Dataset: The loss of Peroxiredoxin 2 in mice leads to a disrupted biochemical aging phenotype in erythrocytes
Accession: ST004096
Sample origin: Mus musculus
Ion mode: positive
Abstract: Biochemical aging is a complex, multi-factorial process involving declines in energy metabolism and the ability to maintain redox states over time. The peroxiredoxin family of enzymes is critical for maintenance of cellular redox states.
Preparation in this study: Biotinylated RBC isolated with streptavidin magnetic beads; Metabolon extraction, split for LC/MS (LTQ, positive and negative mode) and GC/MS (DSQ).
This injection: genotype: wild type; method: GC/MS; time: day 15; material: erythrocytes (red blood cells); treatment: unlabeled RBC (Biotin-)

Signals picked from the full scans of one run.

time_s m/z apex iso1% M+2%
371 223.2 4.9e5 - -
371 116.1 4.8e5 - -
371 89.1 4.7e5 - -
371 292.9 4.7e5 - -
371 178.0 4.5e5 - -
371 87.0 4.4e5 - -
371 222.2 4.4e5 - -
371 145.7 4.0e5 - -
371 255.1 4.0e5 24 22
371 188.2 3.9e5 - -
371 204.0 3.9e5 - -
371 118.1 3.8e5 - -
371 104.1 3.8e5 - -
371 280.7 3.7e5 - -
371 310.4 3.6e5 - -
371 197.0 3.5e5 13 -
371 55.1 3.5e5 - -
371 161.2 3.2e5 - -
371 90.0 3.2e5 - -
371 130.0 3.2e5 - -
371 107.0 3.2e5 9 -
371 291.2 3.1e5 - -
371 79.1 3.1e5 - -
371 60.1 3.0e5 - -
371 268.2 2.9e5 - -
372 92.1 2.5e6 12 2
372 71.2 1.7e6 - -
372 295.2 1.4e6 - -
372 210.2 1.2e6 - -
372 162.2 9.9e5 - -
372 311.0 5.5e5 - -
372 78.1 4.9e5 - -
372 69.8 4.2e5 - -
372 65.1 3.9e5 - -
372 166.1 3.0e5 - -
373 160.2 3.4e5 - -
373 70.1 7.3e5 - -
374 170.2 5.3e5 19 8
386 142.1 2.8e6 17 4
386 73.0 1.7e6 - -
386 141.0 2.8e5 - -
389 174.2 3.9e5 - -
405 73.1 2.5e6 - -
405 207.1 1.4e6 25 14
407 144.2 2.9e5 - -
414 204.2 3.6e6 20 10
414 73.0 3.4e6 12 16
414 218.2 2.2e6 23 8
414 147.1 1.0e6 19 12
414 100.0 6.0e5 - -
414 188.2 4.0e5 - -
414 217.2 3.1e5 - -
414 72.1 3.2e5 - -
415 241.1 2.8e6 21 9
415 256.2 5.3e5 20 -
422 216.2 4.3e5 - -
422 72.1 4.3e5 - -
426 73.0 1.6e6 12 -
426 219.2 6.6e5 - -
426 218.2 5.8e5 - -
426 117.1 4.1e5 - -
444 126.1 3.5e6 9 1
444 75.0 3.3e5 - -
468 151.1 4.6e5 12 -
469 147.1 1.3e6 18 9
470 92.1 3.7e6 8 -
470 91.1 3.4e6 - -
470 190.3 9.2e5 22 -
470 57.1 7.3e5 - -
470 281.1 6.8e5 28 23
470 77.0 4.2e5 - -
470 133.1 3.6e5 18 -
470 105.1 3.2e5 14 -
470 65.1 2.9e5 - -
470 73.1 1.5e6 10 -
473 73.0 2.0e6 10 16
473 147.1 1.1e6 14 13
484 72.3 3.7e5 - -
484 196.1 7.7e6 21 6
484 73.0 4.2e6 10 12
484 195.2 1.0e6 - -
484 147.1 1.0e6 17 11
484 270.1 4.5e5 21 10
485 77.0 6.8e5 8 7
487 232.1 5.3e6 19 8
487 73.0 5.2e6 - -
487 218.2 1.0e6 25 12
487 100.1 9.4e5 14 8
487 74.1 7.0e5 - -
487 75.0 6.8e5 - -
487 188.2 4.0e5 18 20
487 231.2 3.7e5 - -
487 202.3 3.4e5 - -
487 117.1 3.1e5 15 -
487 148.1 2.9e5 - -
487 72.3 5.6e5 - -
487 201.9 3.6e5 - -
489 156.1 4.9e6 12 5
489 147.1 1.1e6 - -
489 258.2 3.2e5 - -
489 230.2 5.0e5 - -
489 154.5 3.0e5 - -
489 72.3 4.2e5 - -
489 155.0 3.2e5 - -
503 115.1 4.5e5 13 13
503 73.1 7.5e5 - -
528 142.1 1.2e6 10 8
528 70.1 4.7e5 - -
529 230.2 3.8e5 24 6
529 246.2 3.3e6 21 9
529 73.1 2.7e6 - -
529 128.1 1.2e6 15 8
529 147.1 1.1e6 - -
529 75.0 7.5e5 11 21
529 156.1 4.8e5 - -
529 74.1 4.5e5 - -
529 245.2 3.8e5 - -
529 56.1 2.8e5 - -
545 73.0 9.8e5 12 -
545 451.1 8.6e5 37 20
553 207.2 3.1e5 - -
558 92.1 3.1e6 10 2
558 91.1 2.9e6 - -
558 218.3 8.7e5 23 -
558 55.1 2.9e5 - -
558 133.1 2.9e5 - -
558 105.1 2.9e5 11 -
561 277.3 3.4e6 25 9
561 292.3 1.6e6 25 -
561 221.2 6.3e5 15 11
561 261.3 3.2e5 21 -
561 73.0 4.7e6 8 14
561 57.1 7.9e5 11 10
561 72.2 5.2e5 - -
565 84.1 6.1e5 9 4
565 156.2 3.4e5 21 -
565 73.1 7.1e5 - -
568 260.2 3.0e5 - -
573 128.1 5.0e5 14 17
573 156.2 4.0e5 19 -
573 72.3 3.1e5 - -
574 73.0 3.8e6 12 16
574 227.2 2.1e6 23 13
574 147.1 1.8e6 17 10
574 203.2 1.2e6 22 8
574 317.3 5.6e5 33 26
574 125.9 3.9e5 - -
574 216.2 3.3e5 26 -
583 72.2 1.3e6 - -
583 269.0 3.8e5 - -
583 73.0 2.0e7 - -
583 117.0 1.5e7 7 3
583 271.3 1.2e7 18 7
583 75.0 1.1e7 9 6
583 129.0 5.5e6 - -
583 132.1 3.9e6 - -
583 74.1 3.2e6 - -
583 145.1 3.1e6 12 -
583 55.1 2.9e6 - -
583 131.1 2.6e6 - -
583 270.5 1.3e6 - -
583 69.1 1.2e6 - -
583 130.1 1.0e6 - -
583 133.1 7.7e5 17 9
583 57.1 7.2e5 - -
583 227.3 5.7e5 25 21
583 61.1 5.4e5 7 8
583 95.1 5.3e5 - -
583 201.2 5.1e5 23 13
583 56.1 5.0e5 - -
583 71.2 4.8e5 - -
583 67.1 4.7e5 - -
583 59.1 4.4e5 - -
583 83.1 4.3e5 - -
583 269.4 4.0e5 - -
583 243.2 3.7e5 - -
583 98.1 3.5e5 - -
583 54.1 3.4e5 - -
583 268.5 3.3e5 - -
583 84.1 3.1e5 - -
583 58.1 3.0e5 - -
583 185.1 2.9e5 - -
583 116.1 1.7e6 - -
583 97.1 5.1e5 - -
583 128.2 4.7e5 - -
583 143.2 4.1e5 - -
583 81.2 3.9e5 - -
584 299.1 1.3e6 22 21
584 357.2 9.3e5 35 9
590 253.1 6.5e5 22 13
590 73.1 1.3e6 - -
590 156.1 8.5e5 - -
590 75.1 4.2e5 - -
590 155.2 4.1e5 - -
601 299.2 1.3e6 - -
601 357.1 9.0e5 19 11
601 211.1 5.7e5 22 -
601 315.2 3.2e5 33 -
601 387.3 3.2e5 39 30
602 73.0 2.2e7 8 8
602 218.2 2.0e7 18 9
602 226.1 9.6e6 25 -
602 147.1 4.2e6 16 7
602 228.1 3.2e6 21 5
602 100.1 2.1e6 - -
602 300.2 1.1e6 - -
602 225.0 8.4e5 - -
602 133.1 6.7e5 - -
602 59.1 6.4e5 - -
602 301.1 5.4e5 - -
602 101.1 5.2e5 - -
602 302.2 4.9e5 - -
602 131.1 4.9e5 - -
602 146.2 4.7e5 - -
602 224.3 4.4e5 - -
602 103.0 3.5e5 14 15
602 58.1 3.1e5 - -
602 77.0 3.1e5 - -
602 117.1 2.9e5 - -
602 217.3 1.5e6 - -
602 72.0 1.3e6 - -
602 125.0 8.1e5 - -
602 132.1 5.0e5 - -
602 130.0 4.5e5 - -
602 101.0 3.6e5 - -
602 145.2 3.0e5 - -
606 257.2 3.2e5 - -
607 73.0 1.1e6 12 -
607 142.1 6.7e5 12 8
607 174.2 3.3e5 - -
620 75.1 3.3e5 - -
630 72.4 3.5e5 - -
631 73.1 1.4e6 12 -
636 92.1 3.1e6 10 2
636 246.3 6.4e5 17 -
636 105.1 3.8e5 15 -
636 57.1 3.8e5 6 -
636 91.1 2.8e6 - -
644 174.2 2.3e6 18 10
644 317.2 2.0e6 - -
644 156.1 1.2e6 11 9
644 128.1 8.8e5 - -
644 318.3 7.3e5 27 10
644 147.1 6.5e5 - -
644 230.2 6.4e5 24 15
644 73.0 3.6e6 12 9
644 100.1 3.6e5 - -
644 155.2 3.0e5 - -
681 313.3 2.2e6 22 7
681 74.1 4.0e5 - -
681 116.1 3.7e5 - -
681 73.0 2.6e6 - -
681 117.1 2.1e6 12 7
681 75.0 1.7e6 10 7
681 129.0 9.7e5 16 -
681 132.0 7.1e5 16 6
681 55.1 5.4e5 - -
681 145.1 5.3e5 - -
681 116.4 5.0e5 - -
681 131.1 3.2e5 - -
681 69.1 3.0e5 - -
692 73.1 6.6e5 - -
692 147.1 4.9e5 - -
692 217.2 4.2e5 23 -
692 305.3 3.7e5 27 22
693 72.7 3.2e5 - -
697 274.3 1.1e6 18 -
697 55.2 3.3e5 - -
697 92.1 5.2e6 11 2
697 91.1 3.5e6 - -
697 57.1 5.6e5 - -
697 90.2 4.7e5 - -
697 133.1 4.4e5 - -
697 105.0 3.5e5 - -
697 71.1 3.0e5 - -
697 104.1 2.9e5 - -
715 299.1 2.9e6 19 14
715 73.0 1.9e6 11 21
715 211.1 9.5e5 19 14
715 387.2 5.6e5 31 21
715 315.2 5.4e5 - -
715 298.1 4.8e5 - -
716 147.1 5.6e5 19 -
716 297.0 5.1e5 - -
721 73.1 9.7e5 - -
721 299.2 3.3e5 25 17
724 75.0 8.5e5 8 -
724 129.1 4.8e5 - -
724 72.6 4.7e5 - -
724 117.1 4.0e5 - -
724 55.1 3.7e5 - -
724 339.3 3.4e5 15 14
724 73.1 9.7e5 - -
729 73.0 2.3e6 12 -
729 117.1 1.7e6 10 4
729 75.0 1.4e6 5 10
729 341.3 1.2e6 20 7
729 129.1 7.4e5 - -
729 132.1 6.3e5 - -
729 145.1 5.5e5 14 -
729 55.1 5.0e5 - -
729 131.1 3.1e5 - -
729 116.1 3.0e5 - -
732 73.0 1.1e6 - -
732 144.2 6.3e5 - -
732 116.1 5.0e5 - -
732 156.1 3.9e5 18 13
732 174.2 3.6e5 22 10
744 92.1 3.5e6 8 2
744 91.1 2.9e6 - -
744 302.3 9.1e5 25 -
744 57.2 4.2e5 11 -
744 105.1 3.2e5 - -
744 55.1 3.0e5 - -
745 133.0 5.2e5 - -
755 75.0 6.4e5 11 -
755 73.1 8.1e5 - -
755 79.1 3.6e5 - -
755 91.1 3.4e5 - -
784 90.6 5.5e5 - -
784 92.1 4.5e6 8 3
784 91.1 3.2e6 - -
784 330.4 6.9e5 22 -
784 57.1 4.8e5 11 -
784 133.1 4.7e5 - -
784 71.2 3.6e5 - -
784 55.1 3.4e5 - -
784 104.1 3.1e5 - -
784 105.1 3.0e5 - -
802 73.1 1.0e6 - -
816 206.6 3.0e5 - -
816 281.1 3.4e5 - -
817 147.1 3.8e5 - -
861 72.6 4.5e5 - -
865 206.4 5.2e5 - -
866 72.6 4.2e5 - -
870 206.4 3.7e5 - -
871 72.4 2.9e5 - -
879 132.9 5.5e5 - -
879 119.0 4.3e5 - -
879 134.1 3.6e5 - -
879 133.3 3.2e5 - -
879 206.3 3.8e5 - -
882 333.4 2.6e6 30 4
882 374.4 2.2e6 26 5
882 359.4 1.9e6 32 3
882 373.5 1.4e6 - -
882 261.3 1.1e6 23 11
882 332.4 1.0e6 - -
882 153.2 5.8e5 - -
882 358.4 5.6e5 - -
882 112.1 4.9e5 - -
882 449.5 4.4e5 38 10
882 167.1 4.3e5 - -
882 464.5 4.0e5 47 15
882 98.2 3.4e5 - -
882 343.5 3.3e5 28 -
882 72.0 3.0e5 - -
882 357.5 2.9e5 - -
883 131.1 5.2e6 - -
883 125.1 1.5e6 - -
883 151.2 1.4e6 - -
883 76.1 1.3e6 - -
883 219.3 1.2e6 - -
883 165.2 1.1e6 - -
883 150.2 1.0e6 - -
883 113.1 9.6e5 - -
883 124.2 8.7e5 - -
883 126.2 7.9e5 - -
883 166.2 7.4e5 - -
883 205.3 7.4e5 - -
883 164.2 7.3e5 - -
883 260.4 7.1e5 - -
883 139.2 6.9e5 - -
883 221.3 6.4e5 23 17
883 218.3 6.4e5 - -
883 152.2 5.4e5 - -
883 99.1 5.0e5 - -
883 179.2 4.9e5 - -
883 220.3 4.7e5 - -
883 372.6 3.7e5 - -
883 138.2 3.7e5 - -
883 234.3 3.7e5 - -
883 178.3 3.6e5 - -
883 180.2 3.4e5 - -
883 192.2 3.1e5 - -
883 110.1 8.1e5 - -
883 206.3 7.4e5 - -
883 80.1 6.9e5 - -
883 68.2 4.3e5 - -
883 188.2 3.7e5 - -
883 368.4 7.2e6 28 5
883 328.4 4.6e6 - -
883 135.1 2.7e6 - -
883 247.3 2.5e6 27 9
883 163.2 1.9e6 - -
883 458.5 1.9e6 39 11
883 123.1 1.8e6 - -
883 132.1 1.8e6 - -
883 146.2 1.7e6 - -
